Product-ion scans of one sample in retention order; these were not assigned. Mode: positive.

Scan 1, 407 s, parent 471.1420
Major, above 50% of base peak: 149.024 | Moderate, 15-50%: 207.066,265.108 | Minor, below 15%: 150.027,161.061,189.056,208.071,266.112

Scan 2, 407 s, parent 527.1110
Major, above 50% of base peak: 149.023,207.066,265.105,265.117 | Moderate, 15-50%: 112.112,114.093,126.129,266.113 | Minor, below 15%: 177.119,207.099,365.283,464.304,492.336,509.341

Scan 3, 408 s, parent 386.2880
Major, above 50% of base peak: 304.240,305.228 | Moderate, 15-50%: 205.136,222.154,222.165 | Minor, below 15%: 116.072,125.098,159.082,205.126,211.080,223.145,282.166,287.218,351.223

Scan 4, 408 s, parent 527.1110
Major, above 50% of base peak: 265.108 | Moderate, 15-50%: 149.024,207.066 | Minor, below 15%: 112.114,117.055,126.130,131.070,189.052,205.050,266.102,266.118,402.181,499.798,510.324

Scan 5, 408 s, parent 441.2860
Major, above 50% of base peak: 243.102 | Moderate, 15-50%: 342.208 | Minor, below 15%: 112.116,114.096,117.093,197.093,197.103,225.096,231.107,244.097,244.111,342.229,343.215,441.281

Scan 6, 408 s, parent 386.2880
Major, above 50% of base peak: 304.238,305.224 | Moderate, 15-50%: 222.159,223.141,270.242 | Minor, below 15%: 112.116,116.073,205.137,209.166,264.159,288.239,305.248,342.227,369.267

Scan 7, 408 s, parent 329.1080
Major, above 50% of base peak: 247.121,247.132 | Moderate, 15-50%: 116.072,220.115,246.130,247.142 | Minor, below 15%: 112.114,135.077,135.083,196.140,220.141,248.142,248.197,283.204

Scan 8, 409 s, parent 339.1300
Major, above 50% of base peak: 112.113,258.162 | Moderate, 15-50%: 83.084,95.094,105.035,149.072,149.100,202.030,233.203,239.125,241.100,249.114,299.125,322.168

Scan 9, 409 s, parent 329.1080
Major, above 50% of base peak: 247.128 | Moderate, 15-50%: 220.120,246.132 | Minor, below 15%: 116.071,135.081,135.087,220.109,247.144,248.129,248.146,252.278,288.203,311.178,312.164

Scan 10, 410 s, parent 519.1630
Major, above 50% of base peak: 207.069,255.084,265.113,403.102,403.173 | Moderate, 15-50%: 112.113,149.031,157.086,266.113,305.100,404.177,419.227,433.245 | Minor, below 15%: 265.099

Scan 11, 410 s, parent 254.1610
Major, above 50% of base peak: 224.145 | Moderate, 15-50%: 210.132,211.134,225.149,239.168 | Minor, below 15%: 109.101,111.083,125.100,158.104,167.142,210.122,211.148,225.161,238.157

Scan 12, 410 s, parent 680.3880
Major, above 50% of base peak: 680.397 | Minor, below 15%: 265.107,310.180,369.191,455.238,456.231,559.266,559.286,560.277,577.279,577.301,578.280,609.296,609.325

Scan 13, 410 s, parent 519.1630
Major, above 50% of base peak: 149.025,207.064,255.084,265.109,305.101,403.173,433.244 | Moderate, 15-50%: 112.117,157.085,207.078,305.110,323.147,403.105,419.219

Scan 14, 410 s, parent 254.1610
Major, above 50% of base peak: 224.146,239.170 | Moderate, 15-50%: 196.113,210.133,211.135,225.149 | Minor, below 15%: 109.102,149.133,184.113,197.118,211.144,212.142,225.159,238.159

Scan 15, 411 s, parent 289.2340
Major, above 50% of base peak: 125.108,207.186 | Minor, below 15%: 126.111,208.189

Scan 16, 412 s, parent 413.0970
Major, above 50% of base peak: 149.024,297.040 | Moderate, 15-50%: 189.055,207.066,298.044,355.082 | Minor, below 15%: 121.028,150.028,190.059,247.098,281.046,356.085

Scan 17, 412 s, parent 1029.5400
Major, above 50% of base peak: 423.363 | Moderate, 15-50%: 424.367,581.385 | Minor, below 15%: 163.060,309.119,405.353,441.382,509.367,527.376,582.392,599.396,600.405,883.466,884.491

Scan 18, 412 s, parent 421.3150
Major, above 50% of base peak: 321.253,403.333 | Moderate, 15-50%: 322.260,404.340 | Minor, below 15%: 95.093,112.111,149.025,207.065,303.239,303.251,305.224,322.246,339.265,340.257

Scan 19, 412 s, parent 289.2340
Major, above 50% of base peak: 125.108,207.186 | Minor, below 15%: 96.070,126.109,208.192

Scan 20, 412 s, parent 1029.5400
Major, above 50% of base peak: 423.363 | Moderate, 15-50%: 424.368,581.382 | Minor, below 15%: 309.121,405.351,527.375,528.379,581.407,582.386,599.397,703.410,883.458,883.483,884.472

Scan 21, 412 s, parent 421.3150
Major, above 50% of base peak: 321.256,403.333 | Moderate, 15-50%: 404.335 | Minor, below 15%: 112.112,112.117,149.024,189.059,207.064,277.071,303.239,303.249,305.224,322.256,339.259

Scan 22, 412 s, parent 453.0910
Major, above 50% of base peak: 149.024,207.066,229.048,265.108 | Moderate, 15-50%: 171.006 | Minor, below 15%: 150.027,189.056,208.070,230.053,266.112

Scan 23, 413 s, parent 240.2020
Major, above 50% of base peak: 109.104,113.096,170.083,170.102,182.103,196.113 | Moderate, 15-50%: 71.086,83.089,95.080,115.057,197.116,199.052,210.127,225.151

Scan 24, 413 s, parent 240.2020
Major, above 50% of base peak: 91.056,95.091,170.101,210.130 | Moderate, 15-50%: 95.083,109.105,152.081,155.082,171.082,196.117,200.082,211.137,225.116,231.135

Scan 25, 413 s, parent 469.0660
Major, above 50% of base peak: 288.123,370.203 | Moderate, 15-50%: 149.024 | Minor, below 15%: 112.113,207.060,245.044,289.127,352.194,370.275,371.207,387.210,387.301,388.228,452.221

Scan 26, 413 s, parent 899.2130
Major, above 50% of base peak: 899.209 | Moderate, 15-50%: 469.081 | Minor, below 15%: 352.998,411.042,470.087,881.203,882.207

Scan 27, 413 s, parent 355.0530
Major, above 50% of base peak: 149.024,297.040 | Minor, below 15%: 121.027,150.026,189.054,189.065,298.045

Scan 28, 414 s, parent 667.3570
Major, above 50% of base peak: 424.245 | Moderate, 15-50%: 216.139,243.171,244.134,265.155,425.249 | Minor, below 15%: 131.051,187.109,226.145,245.138,248.130,378.240,413.124,536.279

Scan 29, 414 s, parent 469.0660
Major, above 50% of base peak: 288.125,370.201 | Minor, below 15%: 112.113,135.079,149.028,159.080,207.061,265.105,289.137,328.199,371.209,387.299,387.318,452.270

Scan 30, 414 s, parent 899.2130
Major, above 50% of base peak: 899.209 | Moderate, 15-50%: 469.081 | Minor, below 15%: 353.002,411.043,470.075,470.090,489.552,881.202

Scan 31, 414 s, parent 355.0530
Major, above 50% of base peak: 149.023,297.040 | Minor, below 15%: 121.030,150.026,189.056,298.044

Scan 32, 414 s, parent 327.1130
Major, above 50% of base peak: 204.982 | Minor, below 15%: 114.088,120.085,127.012,133.000,163.118,211.056,221.211,222.990,241.092,245.163,267.125,271.078,313.273

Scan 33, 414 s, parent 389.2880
Major, above 50% of base peak: 307.239 | Moderate, 15-50%: 207.151,225.161,308.242 | Minor, below 15%: 112.112,226.162,289.230

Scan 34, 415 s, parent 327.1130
Major, above 50% of base peak: 204.981 | Moderate, 15-50%: 271.080 | Minor, below 15%: 112.116,159.115,160.988,181.086,207.065,211.067,217.104,225.076,228.209,245.141,246.129,271.093

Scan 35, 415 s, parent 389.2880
Major, above 50% of base peak: 307.240 | Moderate, 15-50%: 207.150,225.161 | Minor, below 15%: 112.110,204.982,226.162,279.219,289.232,308.220,308.242,308.251,319.716,372.256

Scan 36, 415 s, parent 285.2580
Major, above 50% of base peak: 240.233 | Minor, below 15%: 95.087,109.103,183.173,183.182,241.237

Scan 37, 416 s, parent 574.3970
Major, above 50% of base peak: 103.076,147.103 | Moderate, 15-50%: 59.050,89.059,101.059,103.085,117.089,133.086,161.117,205.144,574.399 | Minor, below 15%: 112.113,161.127,219.163

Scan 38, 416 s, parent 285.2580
Major, above 50% of base peak: 240.233 | Minor, below 15%: 95.087,109.103,183.177,241.236

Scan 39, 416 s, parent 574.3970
Major, above 50% of base peak: 103.076,161.119 | Moderate, 15-50%: 59.053,89.062,117.090,133.091,147.100,147.108,205.143,219.160 | Minor, below 15%: 101.058,112.111,115.078,191.130

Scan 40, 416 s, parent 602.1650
Major, above 50% of base peak: 149.025,207.067,265.108,469.081 | Moderate, 15-50%: 247.055,275.083,509.135 | Minor, below 15%: 266.121,355.077,356.085,387.119,411.043,470.089,487.325

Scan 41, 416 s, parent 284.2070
Major, above 50% of base peak: 240.234 | Minor, below 15%: 183.174,254.192

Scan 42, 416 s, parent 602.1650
Major, above 50% of base peak: 207.066,265.111,469.084 | Moderate, 15-50%: 112.111,149.022,149.032,275.084,387.122,509.139 | Minor, below 15%: 101.058,112.118,247.065,355.077,510.135

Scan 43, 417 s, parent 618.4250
Major, above 50% of base peak: 103.075,117.091,133.086,147.103,161.118,205.143 | Moderate, 15-50%: 59.050,89.059,89.064,101.061,103.080,191.132,219.160,263.184

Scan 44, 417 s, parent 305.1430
Major, above 50% of base peak: 95.063,114.094,137.099,141.029,224.083,224.096,224.144,243.176,245.190,261.192 | Moderate, 15-50%: 93.041,109.101,133.087,182.098

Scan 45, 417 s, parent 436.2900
Major, above 50% of base peak: 389.317 | Moderate, 15-50%: 112.115,247.217,261.234,390.322 | Minor, below 15%: 149.029,165.138,207.066,247.228,248.221,275.251,331.310,331.324,379.100

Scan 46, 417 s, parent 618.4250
Major, above 50% of base peak: 103.076,147.102 | Moderate, 15-50%: 89.059,117.094,133.087,161.116,161.125,205.143,263.190,618.424 | Minor, below 15%: 101.058,101.065,219.158,307.214

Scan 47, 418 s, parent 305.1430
Major, above 50% of base peak: 95.057,95.080,113.043,141.031,141.052,157.106,159.083,164.156,205.099,223.087,224.086,247.129,257.116,305.144

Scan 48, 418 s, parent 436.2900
Major, above 50% of base peak: 389.317 | Moderate, 15-50%: 247.218,261.233,331.312,390.323 | Minor, below 15%: 112.113,207.064,213.076,248.217,275.255,303.280,317.297,332.315,379.102

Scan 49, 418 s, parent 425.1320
Major, above 50% of base peak: 112.112,247.059,367.115 | Moderate, 15-50%: 219.097,219.108 | Minor, below 15%: 114.090,189.015,202.097,204.117,248.064,305.105,343.207,368.119,368.140

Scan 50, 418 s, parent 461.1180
Major, above 50% of base peak: 247.097 | Moderate, 15-50%: 189.054 | Minor, below 15%: 89.064,112.112,112.121,126.129,164.105,189.064,190.060,207.064,215.051,248.099,363.307,389.256

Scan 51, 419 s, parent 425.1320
Major, above 50% of base peak: 112.114,219.099,247.060 | Moderate, 15-50%: 367.115 | Minor, below 15%: 145.103,189.014,209.124,220.103,239.149,244.187,305.141,327.204,344.256,368.118

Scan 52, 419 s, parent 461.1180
Major, above 50% of base peak: 247.099 | Minor, below 15%: 84.086,98.030,112.115,189.049,189.064,225.164,248.100,265.113,379.169,379.194,380.213,401.219,444.347

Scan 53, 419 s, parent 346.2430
Major, above 50% of base peak: 134.062,216.139,272.202,328.265 | Moderate, 15-50%: 112.114,190.123,264.199,264.212,265.202,289.145 | Minor, below 15%: 152.071,182.139,259.174,346.243

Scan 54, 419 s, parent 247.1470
Major, above 50% of base peak: 79.061,95.092,105.042,105.070,115.058,124.085,131.089,143.089,148.078,149.017,173.142,204.179,205.103,233.088

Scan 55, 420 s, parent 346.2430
Major, above 50% of base peak: 112.114,134.056,134.063,264.194,264.208,328.264 | Moderate, 15-50%: 119.088,132.067,182.132,190.128,216.138,264.220,272.199,306.177

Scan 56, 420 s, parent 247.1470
Major, above 50% of base peak: 79.060,91.056,105.071,115.053,116.065,131.084,131.092,137.096,144.085,148.116,166.084,166.092,202.077 | Moderate, 15-50%: 165.151

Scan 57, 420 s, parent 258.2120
Major, above 50% of base peak: 198.223 | Minor, below 15%: 71.085,90.053,91.052,131.082,132.078,149.102,158.094,172.113,177.075,199.230,200.139,216.166,244.093

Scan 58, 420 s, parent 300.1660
Major, above 50% of base peak: 135.081 | Moderate, 15-50%: 107.050,172.076 | Minor, below 15%: 129.071,136.084,173.080,254.157

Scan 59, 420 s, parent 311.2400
Major, above 50% of base peak: 166.160,194.155 | Minor, below 15%: 81.070,83.084,100.113,121.102,149.134,167.142,167.161,167.170,195.158,212.166,213.131,229.171

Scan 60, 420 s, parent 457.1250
Major, above 50% of base peak: 341.067 | Moderate, 15-50%: 149.024,189.056,193.051,297.041,342.072 | Minor, below 15%: 190.059,194.055,207.068,233.084,298.048,325.070,355.088,399.108

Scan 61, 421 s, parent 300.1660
Major, above 50% of base peak: 135.081 | Moderate, 15-50%: 107.049,172.076 | Minor, below 15%: 95.051,129.070,136.086,166.123,173.079

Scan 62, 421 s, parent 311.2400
Major, above 50% of base peak: 166.160,194.155 | Moderate, 15-50%: 100.114 | Minor, below 15%: 83.085,98.099,110.095,121.103,147.093,149.134,167.156,167.165,195.159,212.165,229.172

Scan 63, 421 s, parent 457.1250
Major, above 50% of base peak: 341.068 | Moderate, 15-50%: 149.024,189.056,193.051 | Minor, below 15%: 112.114,171.046,207.067,233.081,251.093,297.040,297.056,325.070,342.070,399.110

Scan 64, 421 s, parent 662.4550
Major, above 50% of base peak: 103.075,147.102,161.118,205.146 | Moderate, 15-50%: 89.062,101.065,133.087,219.162,263.188,645.444 | Minor, below 15%: 101.059,117.096,191.129,307.213

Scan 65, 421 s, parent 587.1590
Major, above 50% of base peak: 149.024,207.067,355.081,413.125 | Moderate, 15-50%: 87.045,189.057,297.042,414.130 | Minor, below 15%: 157.051,247.094,247.107,265.113,277.069,356.090

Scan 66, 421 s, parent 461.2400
Major, above 50% of base peak: 234.113,247.098 | Moderate, 15-50%: 117.066,135.081,173.103,189.053,207.068,209.117,251.170,265.105 | Minor, below 15%: 112.113,209.127,265.115,266.116

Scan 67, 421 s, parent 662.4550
Major, above 50% of base peak: 147.102 | Moderate, 15-50%: 89.061,101.061,103.073,103.081,133.088,161.113,161.124,205.142,662.461 | Minor, below 15%: 59.051,117.092,191.125,307.217

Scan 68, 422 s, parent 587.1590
Major, above 50% of base peak: 207.066,355.083,413.127 | Moderate, 15-50%: 87.046,149.023,189.058,247.096,356.088 | Minor, below 15%: 112.114,149.033,297.039,363.110,364.110,414.128

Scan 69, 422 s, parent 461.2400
Major, above 50% of base peak: 234.112,247.099 | Moderate, 15-50%: 112.110,135.078,135.090,149.021,189.062,207.068,209.117,237.114,265.106,443.331 | Minor, below 15%: 149.028,379.300

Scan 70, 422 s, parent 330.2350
Major, above 50% of base peak: 116.071,270.244 | Minor, below 15%: 74.060,117.075,271.247

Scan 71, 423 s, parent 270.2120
Major, above 50% of base peak: 116.071 | Moderate, 15-50%: 74.061 | Minor, below 15%: 117.074

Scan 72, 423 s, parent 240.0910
Major, above 50% of base peak: 155.088,157.100,179.089,196.118 | Moderate, 15-50%: 91.056,95.084,119.050,143.077,153.073,181.071,210.136,211.133,224.148,240.093

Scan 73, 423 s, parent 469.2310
Major, above 50% of base peak: 159.077 | Moderate, 15-50%: 141.067,229.159,247.172,451.248 | Minor, below 15%: 72.044,149.095,160.083,191.108,201.166,257.152,257.166,275.165,452.250

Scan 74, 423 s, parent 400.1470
Major, above 50% of base peak: 382.163 | Moderate, 15-50%: 383.173 | Minor, below 15%: 112.110,117.078,135.084,189.085,275.086,275.098,282.143,282.155,290.220,314.211,359.168,383.160

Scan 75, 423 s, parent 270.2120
Major, above 50% of base peak: 116.071 | Moderate, 15-50%: 74.061 | Minor, below 15%: 83.086,135.117,226.162,240.176

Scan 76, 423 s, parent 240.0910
Major, above 50% of base peak: 95.084,109.102,211.131,211.141 | Moderate, 15-50%: 83.086,91.059,99.122,143.082,169.100,170.126,171.116,181.070,196.112,199.113

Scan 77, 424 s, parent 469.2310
Major, above 50% of base peak: 159.076 | Moderate, 15-50%: 229.161 | Minor, below 15%: 72.046,141.066,149.024,149.094,160.090,187.150,247.165,247.177,257.157,275.168,451.246,469.227

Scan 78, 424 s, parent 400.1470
Major, above 50% of base peak: 382.166 | Moderate, 15-50%: 112.114 | Minor, below 15%: 83.088,260.217,275.090,282.154,314.201,318.129,318.255,337.010,359.162,359.219,383.179,383.241

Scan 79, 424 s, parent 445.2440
Major, above 50% of base peak: 240.233 | Moderate, 15-50%: 206.046,307.273 | Minor, below 15%: 241.238,285.293,308.276,345.190,445.242

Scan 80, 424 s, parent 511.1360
Major, above 50% of base peak: 265.108 | Moderate, 15-50%: 207.066 | Minor, below 15%: 149.025,189.055,229.048,266.112

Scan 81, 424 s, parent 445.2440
Major, above 50% of base peak: 206.046,240.233 | Moderate, 15-50%: 307.274 | Minor, below 15%: 207.048,241.238,308.279,345.190,445.242

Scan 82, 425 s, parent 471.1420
Major, above 50% of base peak: 207.066,265.108 | Moderate, 15-50%: 149.024,189.056 | Minor, below 15%: 150.028,208.069,247.098,266.112

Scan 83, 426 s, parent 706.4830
Major, above 50% of base peak: 103.076,147.103 | Moderate, 15-50%: 89.059,89.064,101.058,133.083,133.090,161.118,191.129,205.145,249.172 | Minor, below 15%: 307.210,351.244,689.468

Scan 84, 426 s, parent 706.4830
Major, above 50% of base peak: 147.103 | Moderate, 15-50%: 89.061,103.075,133.087,161.120,191.127,205.145,249.175,706.489 | Minor, below 15%: 101.060,112.119,191.138,351.245,689.466

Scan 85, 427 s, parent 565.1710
Major, above 50% of base peak: 457.133 | Moderate, 15-50%: 458.137 | Minor, below 15%: 303.117

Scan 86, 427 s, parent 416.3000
Major, above 50% of base peak: 291.244 | Minor, below 15%: 182.155,292.248,335.233

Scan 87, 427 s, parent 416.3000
Major, above 50% of base peak: 291.243 | Minor, below 15%: 182.157,292.247,335.234

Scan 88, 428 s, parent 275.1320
Major, above 50% of base peak: 230.099 | Moderate, 15-50%: 91.053,93.073,94.071,95.053,103.098,105.070,107.086,119.086,131.089,191.081,205.097,215.090,232.122

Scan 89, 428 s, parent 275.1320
Major, above 50% of base peak: 105.073,117.074,119.090,230.099,232.112 | Moderate, 15-50%: 79.057,91.054,107.088,131.083,143.094,146.108,149.030,158.059,199.111

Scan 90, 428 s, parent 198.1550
Major, above 50% of base peak: 116.110 | Moderate, 15-50%: 60.045 | Minor, below 15%: 55.058,79.056,83.085,128.062,141.069,155.088,157.096,169.100,169.110,182.077,182.096,184.055

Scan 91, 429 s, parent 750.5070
Major, above 50% of base peak: 89.060,103.075,147.102,191.129 | Moderate, 15-50%: 133.084,133.093,161.127,205.143,207.065,249.169,263.187,307.210,395.271,733.501

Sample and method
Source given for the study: cover crops
Preparation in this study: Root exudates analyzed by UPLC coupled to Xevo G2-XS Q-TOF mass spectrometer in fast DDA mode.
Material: root exudate
Dataset: CoverCrop RootExudates LCMS/MS DDA
